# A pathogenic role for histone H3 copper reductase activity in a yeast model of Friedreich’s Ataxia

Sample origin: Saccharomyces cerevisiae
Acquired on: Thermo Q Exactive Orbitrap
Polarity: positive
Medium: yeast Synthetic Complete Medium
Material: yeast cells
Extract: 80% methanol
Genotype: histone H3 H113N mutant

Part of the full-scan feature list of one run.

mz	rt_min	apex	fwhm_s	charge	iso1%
367.1975	5.36	4.7e5	34	-	-
385.2557	5.36	4.4e5	20	-	-
354.1770	5.36	4.4e5	20	-	-
205.1737	5.36	3.4e5	20	-	-
205.0840	5.36	2.6e5	20	-	-
214.1267	5.36	2.2e5	71	-	-
212.1291	5.36	2.0e5	113	-	-
205.0552	5.36	2.0e5	14	-	-
175.1187	5.36	1.8e5	54	-	-
288.2281	5.36	1.8e5	17	-	-
188.0988	5.36	1.8e5	20	-	-
199.1011	5.36	1.7e5	20	-	-
283.1737	5.36	1.6e5	54	-	-
290.1840	5.36	1.5e5	26	-	-
188.0021	5.36	1.1e5	14	-	-
146.9805	5.36	9.9e4	34	-	-
86.0607	5.36	8.5e4	32	-	-
207.1592	5.36	7.7e4	32	-	-
369.2241	5.36	7.7e4	23	-	-
337.1326	5.41	1.3e6	23	-	-
448.1826	5.41	9.8e5	17	1	27
314.1708	5.41	8.9e5	51	1	17
205.0189	5.41	4.7e5	26	-	-
227.0792	5.41	3.7e5	12	-	-
320.1640	5.41	2.8e5	26	-	-
247.1729	5.41	2.8e5	15	-	-
150.1122	5.41	2.6e5	20	-	-
276.1191	5.41	2.1e5	29	-	-
257.1132	5.41	2.1e5	26	-	-
220.1180	5.41	2.0e5	40	-	-
193.1317	5.41	2.0e5	23	-	-
283.1766	5.41	1.9e5	49	-	-
474.2674	5.41	1.4e5	29	-	-
212.0635	5.41	1.4e5	43	-	-
534.1554	5.41	1.3e5	12	-	-
350.1822	5.41	1.2e5	14	-	-
170.0965	5.41	1.1e5	49	-	-
76.0400	5.41	7.9e4	20	-	-
81.0446	5.41	6.9e4	26	-	-
286.1050	5.46	1.3e6	29	1	9
